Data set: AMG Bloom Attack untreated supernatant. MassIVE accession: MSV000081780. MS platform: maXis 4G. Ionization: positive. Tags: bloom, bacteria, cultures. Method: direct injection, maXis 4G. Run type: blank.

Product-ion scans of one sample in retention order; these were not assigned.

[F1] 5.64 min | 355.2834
Dominant (50-100%): m/z 355.282
Minor (5-20%): m/z 79.020, 117.078, 129.043, 230.143, 240.206, 313.288, 315.010, 338.853, 353.266
Trace (0-5%): m/z 176.068, 216.192, 268.058, 289.089, 292.930, 296.047, 331.299, 349.309

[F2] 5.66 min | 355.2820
Dominant (50-100%): m/z 355.283
Minor (5-20%): m/z 117.082, 149.009, 313.292
Trace (0-5%): m/z 96.085, 145.093, 148.089, 175.042, 185.038, 211.108, 218.919, 224.953, 279.121, 289.974, 310.144, 331.307, 334.920, 337.071

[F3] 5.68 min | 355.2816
Dominant (50-100%): m/z 355.283
Minor (5-20%): m/z 124.088, 174.990, 263.074, 299.266, 319.311
Trace (0-5%): m/z 93.037, 94.969, 106.086, 148.088, 196.862, 211.959, 281.008, 331.266, 331.291, 335.189, 349.324, 353.228

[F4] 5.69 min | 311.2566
Dominant (50-100%): m/z 311.258
Minor (5-20%): m/z 82.029, 179.016, 182.028, 266.088, 268.309, 274.088, 289.039
Trace (0-5%): m/z 252.092, 294.178

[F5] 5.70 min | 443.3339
Dominant (50-100%): m/z 443.336
Minor (5-20%): m/z 80.947, 123.040, 164.921, 212.917, 240.850
Trace (0-5%): m/z 82.927, 170.962, 174.917, 186.838, 258.823, 300.974, 320.881, 331.886, 340.105, 354.002, 369.120, 404.921

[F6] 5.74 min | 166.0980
Dominant (50-100%): m/z 124.089, 166.096
Major (20-50%): m/z 84.960, 120.083
Minor (5-20%): m/z 83.064, 120.061, 121.080, 123.095, 124.063, 125.086, 126.080, 147.051, 149.090, 162.007
Trace (0-5%): m/z 122.163, 149.073

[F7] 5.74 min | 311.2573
Dominant (50-100%): m/z 311.260
Minor (5-20%): m/z 155.188, 231.003, 255.118, 258.159, 261.923, 267.897, 268.295
Trace (0-5%): m/z 176.090, 192.933, 229.953, 263.923, 309.240

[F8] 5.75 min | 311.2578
Dominant (50-100%): m/z 311.258
Minor (5-20%): m/z 80.950, 100.994, 170.057, 186.995, 189.116, 202.144, 207.956, 209.036, 246.007, 252.075, 255.123, 268.808, 307.073
Trace (0-5%): m/z 252.043, 270.126

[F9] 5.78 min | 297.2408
Dominant (50-100%): m/z 297.239
Minor (5-20%): m/z 111.120, 157.126, 165.133, 172.014, 187.125, 215.140, 216.853, 218.018, 219.039, 238.220, 241.999, 252.123, 254.286, 256.120, 257.247, 265.255
Trace (0-5%): m/z 212.093

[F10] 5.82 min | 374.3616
Dominant (50-100%): m/z 374.365
Minor (5-20%): m/z 86.062, 88.058, 118.093, 250.808, 284.833, 326.337
Trace (0-5%): m/z 130.995, 149.018, 163.001, 198.861, 198.977, 208.110, 222.971, 244.889, 327.012, 356.329, 372.336

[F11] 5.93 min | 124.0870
Dominant (50-100%): m/z 124.085
Minor (5-20%): m/z 83.059
Trace (0-5%): m/z 83.980, 106.072, 119.019

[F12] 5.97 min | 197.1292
Dominant (50-100%): m/z 197.131
Minor (5-20%): m/z 80.948, 98.061, 100.074, 127.087, 133.966, 148.962, 150.104, 151.048, 152.103, 154.077, 174.974
Trace (0-5%): m/z 112.043, 153.086, 176.225

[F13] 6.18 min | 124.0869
Dominant (50-100%): m/z 124.087
Trace (0-5%): m/z 107.062

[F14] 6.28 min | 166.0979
Dominant (50-100%): m/z 124.086, 166.099
Minor (5-20%): m/z 84.962, 107.058, 110.098, 120.084, 162.004
Trace (0-5%): m/z 83.062, 109.075, 149.072

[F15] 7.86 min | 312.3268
Dominant (50-100%): m/z 312.328
Major (20-50%): m/z 80.948
Minor (5-20%): m/z 111.076, 140.063, 145.045, 176.065, 192.120, 205.070, 220.042, 284.121

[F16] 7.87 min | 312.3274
Dominant (50-100%): m/z 312.328
Minor (5-20%): m/z 80.933, 80.949, 88.075, 97.101, 132.995, 184.887, 227.047, 242.843, 255.122, 256.181, 262.169, 271.136, 271.246, 310.241

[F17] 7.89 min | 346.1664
Dominant (50-100%): m/z 346.164
Major (20-50%): m/z 109.099, 167.993, 168.998
Minor (5-20%): m/z 80.950, 95.084, 109.054, 123.110, 133.001, 136.085, 137.131, 166.983, 169.994, 203.052, 210.024, 211.153, 218.915, 275.887

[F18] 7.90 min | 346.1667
Dominant (50-100%): m/z 346.167
Major (20-50%): m/z 109.100, 167.992
Minor (5-20%): m/z 81.065, 90.975, 123.114, 124.123, 162.906, 165.977, 194.095, 200.056, 207.963, 208.027, 211.081, 223.876, 344.076
Trace (0-5%): m/z 107.965, 169.989

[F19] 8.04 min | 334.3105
Dominant (50-100%): m/z 167.995, 334.308
Major (20-50%): m/z 80.946
Minor (5-20%): m/z 107.092, 168.992, 170.005, 186.103, 190.126, 192.067, 203.057, 216.072, 230.169, 232.143, 240.263, 242.136, 299.029, 332.244, 332.311

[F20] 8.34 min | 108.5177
Dominant (50-100%): m/z 88.003, 93.042, 105.018, 106.883

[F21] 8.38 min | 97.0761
Dominant (50-100%): m/z 97.077
Minor (5-20%): m/z 97.050

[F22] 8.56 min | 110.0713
Dominant (50-100%): m/z 110.075
Major (20-50%): m/z 106.014
Minor (5-20%): m/z 96.070, 97.010, 98.006, 100.018

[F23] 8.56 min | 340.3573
Dominant (50-100%): m/z 340.359
Minor (5-20%): m/z 88.075, 203.057, 240.228
Trace (0-5%): m/z 80.946, 102.086, 133.002, 160.910, 175.087, 184.885, 186.190, 223.078, 273.194, 284.163, 296.206, 338.168, 338.312, 338.346

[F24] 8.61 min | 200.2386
Dominant (50-100%): m/z 200.240
Minor (5-20%): m/z 126.128, 153.958, 158.046, 177.965
Trace (0-5%): m/z 125.122

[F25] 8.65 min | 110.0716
Dominant (50-100%): m/z 110.073
Major (20-50%): m/z 88.006, 97.010, 106.012
Minor (5-20%): m/z 77.999, 98.007, 104.954, 107.017
Trace (0-5%): m/z 83.058

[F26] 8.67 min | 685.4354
Dominant (50-100%): m/z 685.435
Major (20-50%): m/z 80.948
Minor (5-20%): m/z 82.945, 208.081, 218.923, 287.234, 345.757, 481.049
Trace (0-5%): m/z 115.076, 135.100, 186.121, 251.899, 284.808, 337.892, 342.779, 385.771, 399.872, 402.756

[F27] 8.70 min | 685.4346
Dominant (50-100%): m/z 685.434
Minor (5-20%): m/z 81.032, 184.909, 360.781, 439.207
Trace (0-5%): m/z 150.049, 158.130, 175.129, 186.131, 256.829, 291.869, 296.083, 304.804, 306.828, 420.016, 560.520, 665.463, 675.533

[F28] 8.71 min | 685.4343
Dominant (50-100%): m/z 685.436
Trace (0-5%): m/z 138.911, 216.926, 221.134, 234.053, 244.844, 297.999, 313.192, 334.870, 341.119, 400.713, 408.261, 408.938, 428.889, 440.239, 447.294, 449.209, 683.455

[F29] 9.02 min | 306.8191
Dominant (50-100%): m/z 80.947
Minor (5-20%): m/z 82.946, 123.122, 140.907, 180.922, 185.891, 196.049, 203.105, 265.123, 269.831, 293.119, 305.145, 305.294
Trace (0-5%): m/z 305.207

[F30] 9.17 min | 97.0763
Dominant (50-100%): m/z 97.076

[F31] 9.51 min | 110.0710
Dominant (50-100%): m/z 110.073
Minor (5-20%): m/z 88.997, 97.011, 106.016

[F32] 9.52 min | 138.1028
Dominant (50-100%): m/z 138.105
Minor (5-20%): m/z 80.949, 82.066, 92.031, 92.048, 97.049, 97.076, 98.068

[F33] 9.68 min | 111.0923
Dominant (50-100%): m/z 111.090
Major (20-50%): m/z 97.010
Minor (5-20%): m/z 108.967

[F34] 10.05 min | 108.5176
Dominant (50-100%): m/z 87.004, 96.010
Minor (5-20%): m/z 86.006, 88.026, 95.013, 97.010, 98.012, 104.017, 105.016, 106.014
Trace (0-5%): m/z 78.000, 78.081, 79.000, 86.027, 88.006, 90.944, 97.033, 97.951

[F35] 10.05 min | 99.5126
Dominant (50-100%): m/z 87.003, 96.010, 97.010
Major (20-50%): m/z 88.004, 98.008
Minor (5-20%): m/z 75.924, 78.999, 88.025, 89.002, 89.951, 89.964, 90.948, 92.946, 97.033
Trace (0-5%): m/z 79.997

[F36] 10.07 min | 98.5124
Dominant (50-100%): m/z 87.004, 96.009
Major (20-50%): m/z 97.010
Minor (5-20%): m/z 86.007, 95.012
Trace (0-5%): m/z 88.004, 89.960, 90.949

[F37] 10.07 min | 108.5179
Dominant (50-100%): m/z 87.005, 96.010
Minor (5-20%): m/z 77.999, 86.007, 105.013
Trace (0-5%): m/z 95.013, 98.015, 99.948

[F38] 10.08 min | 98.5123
Dominant (50-100%): m/z 87.004, 96.010
Minor (5-20%): m/z 77.999, 90.949, 95.012, 97.009
Trace (0-5%): m/z 86.006, 88.006

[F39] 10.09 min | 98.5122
Dominant (50-100%): m/z 87.004, 96.009
Minor (5-20%): m/z 86.007, 95.012, 97.010
Trace (0-5%): m/z 77.998, 90.946

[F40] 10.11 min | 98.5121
Dominant (50-100%): m/z 87.004, 96.009
Minor (5-20%): m/z 97.010
Trace (0-5%): m/z 77.999, 86.008, 88.005, 90.947, 95.014

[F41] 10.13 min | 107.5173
Dominant (50-100%): m/z 86.006, 95.010, 96.009
Major (20-50%): m/z 87.004, 88.930, 93.023
Minor (5-20%): m/z 97.009, 97.027, 104.013, 104.034, 105.002

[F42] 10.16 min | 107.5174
Dominant (50-100%): m/z 86.007, 95.012
Major (20-50%): m/z 96.011
Minor (5-20%): m/z 76.993, 78.001, 84.019, 87.006, 88.933, 90.906, 93.019, 93.955, 97.031, 97.953, 99.944, 100.943, 102.025, 104.017
Trace (0-5%): m/z 89.939

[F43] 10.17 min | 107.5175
Dominant (50-100%): m/z 87.005, 95.011
Major (20-50%): m/z 86.007, 96.009, 104.017
Minor (5-20%): m/z 77.004, 84.016, 90.947, 98.012, 99.013, 105.014

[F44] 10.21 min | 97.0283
Dominant (50-100%): m/z 87.004
Minor (5-20%): m/z 77.999, 86.007, 95.013
Trace (0-5%): m/z 89.962, 97.026

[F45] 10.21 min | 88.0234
Dominant (50-100%): m/z 77.999, 86.005
Major (20-50%): m/z 82.000

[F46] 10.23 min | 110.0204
Dominant (50-100%): m/z 87.004, 96.009
Minor (5-20%): m/z 77.999, 86.008, 99.014, 105.014, 106.015
Trace (0-5%): m/z 88.005, 95.011, 97.010, 99.948, 110.019

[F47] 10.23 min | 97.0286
Dominant (50-100%): m/z 87.004
Minor (5-20%): m/z 77.940, 78.000, 86.007, 90.941, 94.004

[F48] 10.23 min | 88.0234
Dominant (50-100%): m/z 77.003, 83.504, 84.502, 85.013

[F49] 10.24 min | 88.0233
Dominant (50-100%): m/z 86.004
Major (20-50%): m/z 88.024
Minor (5-20%): m/z 77.996

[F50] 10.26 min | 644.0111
Dominant (50-100%): m/z 644.012
Minor (5-20%): m/z 196.921, 278.857, 287.968, 317.290, 348.304, 354.112, 364.316, 383.726, 383.845, 407.738, 442.278, 539.469, 539.996, 548.229, 556.780, 606.783, 621.431

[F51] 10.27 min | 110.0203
Dominant (50-100%): m/z 87.004, 96.010
Minor (5-20%): m/z 77.998, 86.005, 97.009, 99.012, 105.014
Trace (0-5%): m/z 88.010, 90.948, 95.013, 99.949, 106.017, 108.018, 110.021

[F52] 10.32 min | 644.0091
Dominant (50-100%): m/z 644.016
Minor (5-20%): m/z 265.969, 268.965, 277.904, 296.743, 299.294, 358.821, 425.896, 441.407, 442.834, 458.778, 467.411, 467.826, 483.919, 487.042, 499.172, 573.441, 597.121

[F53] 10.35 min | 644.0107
Dominant (50-100%): m/z 644.006
Minor (5-20%): m/z 229.921, 255.939, 296.861, 305.869, 312.345, 329.808, 353.951, 371.005, 398.255, 406.884, 441.004, 454.015, 522.882, 544.738, 562.038, 569.769, 585.020

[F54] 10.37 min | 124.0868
Dominant (50-100%): m/z 124.089
Major (20-50%): m/z 84.960
Minor (5-20%): m/z 90.948, 92.902, 100.944, 106.073, 122.020

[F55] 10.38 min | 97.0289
Dominant (50-100%): m/z 87.004
Minor (5-20%): m/z 97.030
Trace (0-5%): m/z 82.998, 86.005, 90.950

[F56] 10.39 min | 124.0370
Dominant (50-100%): m/z 84.048, 84.961, 90.948, 96.035, 97.033, 98.980, 102.027, 106.035, 113.946, 115.944, 122.097, 124.039
Major (20-50%): m/z 102.965

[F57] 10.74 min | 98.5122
Dominant (50-100%): m/z 87.004, 96.012
Minor (5-20%): m/z 80.001, 95.918

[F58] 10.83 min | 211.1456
Dominant (50-100%): m/z 211.146
Minor (5-20%): m/z 84.961, 86.099, 97.107, 143.996, 162.009, 200.046
Trace (0-5%): m/z 81.061, 110.059, 140.145, 153.043, 154.936, 168.943, 169.084, 186.826, 187.843, 208.037

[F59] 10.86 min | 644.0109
Dominant (50-100%): m/z 644.015
Minor (5-20%): m/z 115.042, 244.895, 288.934, 291.902, 298.963, 338.070, 371.866, 392.812, 408.884, 412.835, 423.481, 454.917, 487.893, 490.934, 492.302, 603.032, 623.055

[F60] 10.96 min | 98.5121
Dominant (50-100%): m/z 87.005
Major (20-50%): m/z 96.008
Minor (5-20%): m/z 87.099, 88.024, 88.953, 95.010

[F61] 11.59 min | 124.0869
Dominant (50-100%): m/z 124.088
Trace (0-5%): m/z 79.052

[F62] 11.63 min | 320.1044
Dominant (50-100%): m/z 252.115
Minor (5-20%): m/z 80.947, 144.082, 176.145, 203.052, 253.120, 254.114, 320.102
Trace (0-5%): m/z 159.108, 164.934, 182.078, 212.072, 250.105, 254.081, 254.791, 276.116, 277.921, 318.116

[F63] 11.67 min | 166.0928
Dominant (50-100%): m/z 120.082, 124.087
Minor (5-20%): m/z 93.069, 103.056, 109.048, 121.083, 125.072, 135.028, 149.060, 150.059
Trace (0-5%): m/z 80.936, 81.040, 118.068, 125.093, 148.085

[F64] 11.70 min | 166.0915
Dominant (50-100%): m/z 120.082
Major (20-50%): m/z 124.088
Minor (5-20%): m/z 83.058, 107.961, 121.086, 126.068, 139.121, 148.086
Trace (0-5%): m/z 84.043, 102.972, 111.074, 125.070, 149.059

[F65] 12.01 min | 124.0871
Dominant (50-100%): m/z 124.087
Trace (0-5%): m/z 83.061

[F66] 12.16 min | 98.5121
Dominant (50-100%): m/z 87.004, 96.010
Minor (5-20%): m/z 78.000, 86.015, 88.005, 95.009

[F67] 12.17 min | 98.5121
Dominant (50-100%): m/z 87.004, 96.009
Minor (5-20%): m/z 77.996, 86.009, 95.011
Trace (0-5%): m/z 90.950, 95.083, 95.134

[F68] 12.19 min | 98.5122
Dominant (50-100%): m/z 87.004, 96.010
Major (20-50%): m/z 77.998
Minor (5-20%): m/z 86.874, 88.006, 95.012, 97.011
Trace (0-5%): m/z 87.065, 88.944

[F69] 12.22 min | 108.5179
Dominant (50-100%): m/z 87.005, 96.010
Minor (5-20%): m/z 86.005, 95.012, 105.016
Trace (0-5%): m/z 77.999, 82.995, 94.013, 98.009, 106.014

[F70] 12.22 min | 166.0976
Dominant (50-100%): m/z 124.088
Minor (5-20%): m/z 82.068, 96.055, 120.079, 123.069, 125.070, 125.089, 126.061, 137.974, 143.996, 155.016, 161.074
Trace (0-5%): m/z 126.095

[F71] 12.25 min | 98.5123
Dominant (50-100%): m/z 87.005, 96.008
Major (20-50%): m/z 77.998, 90.949
Minor (5-20%): m/z 86.956, 87.048, 97.011

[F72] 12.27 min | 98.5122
Dominant (50-100%): m/z 87.004, 96.010
Minor (5-20%): m/z 90.946, 97.011

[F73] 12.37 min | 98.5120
Dominant (50-100%): m/z 87.004, 96.010
Minor (5-20%): m/z 81.961, 87.080

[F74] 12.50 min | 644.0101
Dominant (50-100%): m/z 644.012
Minor (5-20%): m/z 95.012, 167.945, 182.955, 332.941, 335.870, 368.911, 416.941, 432.783, 432.955, 504.413, 509.352, 554.470, 557.757, 568.522, 601.776, 612.805, 636.667
